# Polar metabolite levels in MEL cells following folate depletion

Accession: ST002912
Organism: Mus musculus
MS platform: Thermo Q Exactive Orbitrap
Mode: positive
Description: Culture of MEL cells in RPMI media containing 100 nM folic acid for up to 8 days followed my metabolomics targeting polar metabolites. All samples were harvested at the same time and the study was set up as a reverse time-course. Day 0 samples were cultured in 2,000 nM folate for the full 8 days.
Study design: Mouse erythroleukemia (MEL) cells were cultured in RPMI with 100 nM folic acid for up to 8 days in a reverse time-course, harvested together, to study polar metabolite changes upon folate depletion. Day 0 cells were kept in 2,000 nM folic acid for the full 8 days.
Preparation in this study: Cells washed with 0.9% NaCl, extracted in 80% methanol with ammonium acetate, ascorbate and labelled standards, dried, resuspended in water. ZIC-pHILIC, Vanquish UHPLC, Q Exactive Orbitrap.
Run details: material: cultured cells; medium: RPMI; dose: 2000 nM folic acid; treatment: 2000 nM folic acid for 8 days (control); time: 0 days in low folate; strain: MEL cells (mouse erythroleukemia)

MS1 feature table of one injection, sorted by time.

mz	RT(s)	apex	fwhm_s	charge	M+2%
561.944	790	2.3e5	15	1	-
567.947	790	2.1e5	18	1	17
585.959	790	8.9e4	16	-	-
583.926	790	8.5e4	18	-	-
581.004	790	7.3e4	13	-	-
444.031	791	2.7e5	15	1	-
547.965	791	2.5e5	15	-	-
152.057	791	1.2e5	21	-	-
217.191	791	8.3e4	191	-	-
127.061	791	8.1e4	42	-	-
364.065	791	7.5e4	16	-	-
285.199	791	6.2e4	37	-	-
203.183	793	5.5e4	145	-	-
245.222	793	5.5e4	122	-	-
247.093	796	1.2e5	42	-	-
709.886	796	8.9e4	9	-	-
659.824	797	1.4e5	11	-	-
477.063	797	1.0e5	12	-	-
659.594	797	1.0e5	17	-	-
659.670	797	8.8e4	17	-	-
124.041	797	5.9e4	18	-	-
952.409	799	5.8e4	15	-	-
714.393	800	2.8e5	17	-	-
952.518	800	8.6e4	11	-	-
952.632	800	6.4e4	11	-	-
714.559	802	7.9e5	41	3	-
779.609	802	4.4e5	36	-	-
779.700	802	3.9e5	33	-	-
715.060	802	2.5e5	38	-	-
857.269	802	1.7e5	27	-	-
779.973	802	1.5e5	27	-	-
256.101	802	7.1e4	39	-	-
715.144	803	1.6e5	30	-	-
857.670	803	1.1e5	26	-	-
659.901	803	8.6e4	26	-	-
780.065	803	7.6e4	30	-	-
714.309	805	8.3e4	9	-	-
340.248	805	5.3e4	8	-	-
714.476	806	5.3e5	39	2	-
779.427	806	3.7e5	33	-	-
779.882	806	1.9e5	38	-	-
857.169	806	8.8e4	17	-	-
74.098	806	5.3e4	17	-	-
255.097	807	6.0e5	42	-	-
779.791	808	3.1e5	38	-	-
952.743	808	5.6e4	14	-	-
167.154	809	2.5e5	293	-	-
779.336	809	2.0e5	29	-	-
857.569	809	1.4e5	36	-	-
659.747	809	1.2e5	21	-	-
124.041	809	6.5e4	8	-	-
779.518	811	3.9e5	42	-	-
857.469	811	1.9e5	20	-	-
715.227	811	9.3e4	12	-	-
171.186	811	9.1e4	58	-	-
710.886	811	6.1e4	6	-	-
933.348	812	6.7e4	6	-	-
857.368	814	1.8e5	32	-	-
779.245	814	1.2e5	29	-	-
659.670	814	1.1e5	12	-	-
933.227	814	9.0e4	8	-	-
933.463	815	1.2e5	16	-	-
755.661	815	6.0e4	6	-	-
153.051	815	5.9e4	173	-	-
186.124	815	5.9e4	16	-	-
881.715	817	7.7e4	13	-	-
216.632	817	7.1e4	24	-	-
143.154	818	1.9e5	345	-	-
212.212	818	1.5e5	91	-	-
793.545	818	1.1e5	9	-	-
991.932	818	7.4e4	6	-	-
124.041	818	6.4e4	10	-	-
835.101	818	6.0e4	6	-	-
100.112	818	5.9e4	67	-	-
141.139	820	2.0e5	335	-	-
933.582	820	1.3e5	6	-	-
991.680	820	9.5e4	7	-	-
835.046	820	8.9e4	7	-	-
149.013	820	6.6e4	51	-	-
933.641	821	1.2e5	13	-	-
659.748	821	8.6e4	6	-	-
145.170	821	5.2e4	58	-	-
130.086	823	2.7e5	21	-	-
835.416	823	9.3e4	12	-	-
539.993	823	5.5e4	14	-	-
137.103	824	6.4e5	19	-	-
933.287	824	1.3e5	7	-	-
247.184	824	1.2e5	21	-	-
933.347	824	1.1e5	9	-	-
779.246	824	8.0e4	7	-	-
199.091	824	5.3e4	15	-	-
154.124	826	1.6e5	19	-	-
835.362	826	9.3e4	6	-	-
793.595	826	6.8e4	9	-	-
124.041	826	6.4e4	12	-	-
177.109	826	5.2e4	13	-	-
991.616	827	1.6e5	6	-	-
90.095	827	9.6e4	18	-	-
128.071	827	7.9e4	40	-	-
321.912	827	6.2e4	75	-	-
755.849	827	5.3e4	6	-	-
933.345	829	1.1e5	9	-	-
793.645	829	9.4e4	6	-	-
103.955	829	5.6e4	179	-	-
991.741	830	1.7e5	6	-	-
793.444	830	7.3e4	7	-	-
933.405	832	1.3e5	9	-	-
933.286	832	9.1e4	6	-	-
793.692	833	7.8e4	7	-	-
162.929	833	6.3e4	55	-	-
991.930	835	1.1e5	6	-	-
203.183	835	5.2e4	27	-	-
881.718	836	8.5e4	4	-	-
198.001	838	5.5e4	107	-	-
144.927	841	6.0e4	57	-	-
290.123	842	6.5e4	70	-	-
558.003	842	5.8e4	12	-	-
779.335	848	8.7e4	6	-	-
185.165	848	6.7e4	60	-	-
124.041	848	6.7e4	22	-	-
70.065	850	3.0e5	7	-	-
933.286	850	2.0e5	6	-	-
289.248	850	1.2e5	86	1	-
857.267	850	8.7e4	7	-	-
218.186	850	8.4e4	51	-	-
197.017	850	7.7e4	109	-	-
779.699	851	2.1e5	9	-	-
175.056	851	1.2e5	10	-	-
779.608	853	2.5e5	9	-	-
186.196	853	1.4e5	239	-	-
140.126	853	1.1e5	64	-	-
291.640	853	1.0e5	35	-	-
126.055	853	7.7e4	185	-	-
147.162	853	6.4e4	7	-	-
714.558	854	3.5e5	6	-	-
112.112	854	1.1e5	44	-	-
292.198	854	7.9e4	18	-	-
235.057	854	7.1e4	21	-	-
372.216	854	5.4e4	15	-	-
779.518	856	2.2e5	9	-	-
933.520	856	1.1e5	7	-	-
256.175	856	8.7e4	23	-	-
144.138	856	7.9e4	70	-	-
237.081	856	6.2e4	28	-	-
129.113	857	2.8e5	9	-	-
213.075	857	1.4e5	19	-	-
148.108	857	1.2e5	23	-	-
213.066	857	5.9e4	6	-	-
131.118	857	5.4e4	7	-	-
175.126	859	7.1e5	13	-	-
219.109	859	5.6e5	21	-	-
112.087	859	5.3e5	22	-	-
386.206	859	4.5e5	16	1	1
254.092	859	1.4e5	26	-	-
215.223	859	8.9e4	38	-	-
857.666	859	8.3e4	6	-	-
464.373	859	6.9e4	178	-	-
391.052	859	6.5e4	16	-	-
160.181	859	5.5e4	9	-	-
158.092	860	4.9e5	22	-	-
371.212	860	4.4e5	12	-	-
138.105	860	3.6e5	13	-	-
173.103	860	3.4e5	22	-	-
116.071	860	3.3e5	29	-	-
714.474	860	2.7e5	9	-	-
238.115	860	2.1e5	26	-	-
393.194	860	1.5e5	12	-	-
184.130	860	1.4e5	21	-	-
157.108	860	1.2e5	16	-	-
128.101	860	1.2e5	21	-	-
558.986	860	7.0e4	6	-	-
229.117	860	5.5e4	6	-	-
415.176	860	5.3e4	13	-	-
70.065	862	5.4e5	9	-	-
184.124	862	4.3e5	25	-	-
219.083	862	3.9e5	25	-	-
129.113	862	2.3e5	12	-	-
359.238	862	2.2e5	10	1	-
174.088	862	2.1e5	21	-	-
210.196	862	2.1e5	326	-	-
136.103	862	1.7e5	15	-	-
128.082	862	1.1e5	24	-	-
207.109	862	9.3e4	21	-	-
73.063	862	7.8e4	9	-	-
258.110	862	5.8e4	4	-	-
328.223	862	5.5e4	13	-	-
381.220	862	5.6e4	12	-	-
145.108	863	3.4e5	22	-	-
146.092	863	2.0e5	23	-	-
203.223	863	1.7e5	37	-	-
245.233	863	1.2e5	50	-	-
857.567	863	1.2e5	10	-	-
253.096	863	1.1e5	10	-	-
580.956	863	9.6e4	15	-	-
156.150	863	7.7e4	335	-	-
198.104	863	7.6e4	22	-	-
247.176	863	6.6e4	16	-	-
120.102	863	5.8e4	156	-	-
252.144	863	5.8e4	7	-	-
254.175	863	5.8e4	9	-	-
714.559	864	3.6e5	22	-	-
175.057	864	2.5e5	7	-	-
182.165	864	2.0e5	321	-	-
175.196	864	1.5e5	22	-	-
247.165	864	9.2e4	57	-	-
340.268	864	8.6e4	9	-	-
228.232	864	7.5e4	15	-	-
237.196	864	6.8e4	217	-	-
158.118	864	6.6e4	260	-	-
91.743	864	6.3e4	13	-	-
319.030	864	5.2e4	4	-	-
175.131	866	2.5e5	16	-	-
428.036	866	1.3e5	13	-	-
286.212	866	5.2e4	4	-	-
175.112	867	5.9e5	15	-	-
175.127	867	5.7e5	15	-	-
138.105	867	3.6e5	15	-	-
175.180	867	1.8e5	9	-	-
175.131	867	1.5e5	6	-	-
114.055	867	7.2e4	37	-	-
218.186	867	6.3e4	10	-	-
212.164	867	6.2e4	13	-	-
179.990	867	6.0e4	30	-	-
241.065	869	6.0e4	9	-	-
779.608	873	1.4e5	10	-	-
185.092	873	6.3e4	257	-	-
779.427	875	1.1e5	6	-	-
175.130	875	9.9e4	12	-	-
246.133	875	5.2e4	13	-	-
124.041	876	6.2e4	7	-	-
170.118	876	6.1e4	101	-	-
245.222	878	7.3e4	61	-	-
227.175	878	5.5e4	212	-	-
714.392	879	9.8e4	6	-	-
198.112	879	6.8e4	218	-	-
151.096	879	6.8e4	257	-	-
156.102	879	5.5e4	129	-	-
184.181	881	4.0e5	336	-	-
252.163	881	3.8e5	6	2	-
154.044	881	3.2e5	528	-	-
779.336	881	9.4e4	13	-	-
257.153	881	8.5e4	16	-	-
212.164	881	6.5e4	69	-	-
200.128	881	6.1e4	67	-	-
155.107	881	5.7e4	241	-	-
258.110	881	5.5e4	6	-	-
100.112	881	5.4e4	242	-	-
124.041	882	5.3e4	9	-	-
714.476	894	1.5e5	9	-	-
779.518	896	6.9e4	18	-	-
714.893	905	6.7e4	15	-	-
153.051	905	5.4e4	256	-	-
714.727	906	1.6e5	11	-	-
779.428	908	7.5e4	6	-	-
217.191	909	8.5e4	259	-	-
124.041	911	5.5e4	15	-	-
779.427	915	5.5e4	11	-	-
714.393	917	6.2e4	11	-	-
156.077	927	7.5e4	224	-	-
257.933	929	6.9e4	15	-	-
164.067	930	1.4e5	238	-	-
166.046	930	5.7e4	249	-	-
124.041	930	5.6e4	14	-	-
714.894	932	5.8e4	8	-	-
141.051	935	7.6e4	246	-	-
124.041	948	5.7e4	42	-	-
116.045	951	5.9e4	48	-	-
714.728	953	5.3e4	12	-	-
270.148	959	5.9e4	58	-	-
176.139	962	7.1e4	66	-	-
396.394	964	5.5e4	51	-	-
210.100	967	5.2e4	48	-	-
287.244	999	2.1e5	62	-	-
185.165	1007	7.6e4	275	-	-
124.041	1009	5.3e4	140	-	-
152.047	1025	7.8e5	42	-	-
159.168	1036	1.0e5	92	-	-
311.945	1045	5.4e4	137	-	-
351.937	1048	1.1e5	148	-	-
148.060	1050	1.0e5	6	-	-
256.983	1051	5.5e4	145	-	-
346.982	1054	6.8e4	150	-	-
340.249	1057	5.2e4	68	-	-
145.170	1059	5.3e4	119	-	-
174.001	1060	8.6e4	148	-	-
152.047	1066	7.8e5	69	-	-
158.165	1066	7.6e5	54	-	-
148.097	1066	6.6e4	259	-	-
375.937	1066	5.4e4	120	-	-
233.967	1068	8.7e4	165	-	-
221.017	1072	5.5e4	247	-	-
155.990	1081	7.1e4	148	-	-
197.017	1087	1.9e5	163	-	-
297.960	1088	5.8e4	139	-	-
198.001	1096	1.4e5	183	-	-
273.960	1096	1.0e5	107	-	-
102.013	1096	8.7e4	160	-	-
374.903	1098	1.2e5	122	-	-
257.967	1098	5.2e4	128	-	-
119.040	1099	1.1e5	109	-	-
128.071	1101	5.7e4	251	-	-
145.019	1101	5.2e4	106	-	-
143.040	1107	5.7e5	190	-	-
120.024	1107	9.6e4	128	-	-
181.939	1110	9.1e4	26	1	30
296.926	1110	9.8e4	43	-	-
147.168	1113	4.0e5	325	-	-
72.081	1113	2.2e5	327	-	-
89.107	1113	2.1e5	29	-	-
90.091	1113	1.2e5	268	-	-
144.138	1113	9.8e4	252	-	-
84.044	1113	6.4e4	244	-	-
117.139	1113	5.7e4	62	-	-
83.060	1113	5.6e4	94	-	-
362.898	1114	5.6e4	17	-	-
218.949	1116	7.5e4	22	-	-
147.162	1116	6.1e4	74	-	-
258.110	1117	5.9e4	3	-	-
250.051	1119	9.1e4	13	-	-
215.223	1119	7.4e4	43	-	-
203.223	1120	1.6e5	37	-	-
96.957	1120	5.4e4	62	-	-
122.006	1122	7.7e4	24	-	-
140.971	1125	5.3e5	19	-	-
180.964	1126	3.0e5	16	-	-
162.929	1126	2.7e5	14	-	-
144.927	1126	2.5e5	19	-	-
184.920	1126	7.2e4	10	-	-
202.921	1128	3.2e5	26	-	-
268.893	1128	2.6e5	13	-	-
206.943	1128	2.3e5	20	-	-
128.944	1128	1.4e5	7	-	-
129.002	1128	1.3e5	7	-	-
464.844	1128	9.1e4	17	1	-
166.975	1128	9.0e4	13	-	-
256.059	1128	6.3e4	9	-	-
136.022	1128	5.8e4	125	-	-
128.992	1129	3.3e5	11	-	-
186.944	1129	2.6e5	16	-	-
162.953	1129	2.0e5	17	-	-
226.905	1129	9.4e4	6	-	-
440.828	1129	5.2e4	9	-	-
120.972	1131	1.4e5	14	-	-
140.068	1131	9.5e4	13	-	-
235.013	1131	8.9e4	9	-	-
275.033	1131	8.0e4	3	-	-
462.878	1131	7.3e4	4	-	-
290.884	1131	6.6e4	13	-	-
399.346	1131	6.0e4	6	-	-
394.364	1131	5.3e4	4	-	-
128.946	1132	5.0e5	17	-	-
128.961	1132	2.7e5	10	-	-
128.942	1133	2.6e5	7	-	-
128.965	1133	2.3e5	9	-	-
560.356	1133	2.3e5	11	-	-
329.890	1133	7.0e4	9	-	-
300.201	1133	5.7e4	4	-	-
292.876	1134	1.4e5	26	-	-
234.929	1135	4.5e5	11	-	-
91.743	1135	2.4e5	7	-	-
602.849	1135	1.9e5	7	-	-
127.969	1135	1.8e5	7	-	-
261.130	1135	9.6e4	7	-	-
319.895	1135	9.0e4	7	-	-
332.868	1135	7.8e4	10	-	-
256.059	1135	7.0e4	3	-	-
296.051	1135	6.7e4	16	-	-
759.321	1136	3.6e5	9	-	-
212.033	1136	3.0e5	20	-	-
865.788	1136	2.3e5	6	-	-
484.843	1136	2.2e5	9	-	-
84.964	1136	1.9e5	16	-	-
234.822	1136	1.7e5	9	-	-
700.796	1136	1.7e5	9	-	-
398.872	1136	1.5e5	12	-	-
70.754	1136	1.4e5	7	-	-
291.639	1136	1.1e5	6	-	-
334.865	1136	7.6e4	6	-	-
234.077	1138	6.0e5	53	-	-
340.864	1138	2.9e5	28	-	-
549.365	1138	1.7e5	4	-	-
274.890	1138	1.7e5	9	-	-
102.055	1138	1.5e5	19	-	-
352.899	1138	1.0e5	3	-	-
394.867	1138	6.6e4	3	-	-
234.929	1139	6.6e5	7	-	-
762.765	1139	6.5e5	21	-	-
128.993	1139	5.8e5	10	-	-
877.747	1139	4.6e5	21	-	-
700.766	1139	4.2e5	24	-	-
91.743	1139	3.0e5	23	-	-
638.796	1139	2.8e5	26	-	-
635.320	1139	2.5e5	11	-	-
678.814	1139	2.5e5	28	-	-
540.849	1139	2.0e5	12	-	-
422.885	1139	1.8e5	7	-	-
199.180	1139	1.1e5	6	-	-
487.365	1139	8.7e4	7	-	-
467.858	1139	1.1e5	6	-	-
546.793	1139	1.1e5	11	-	-
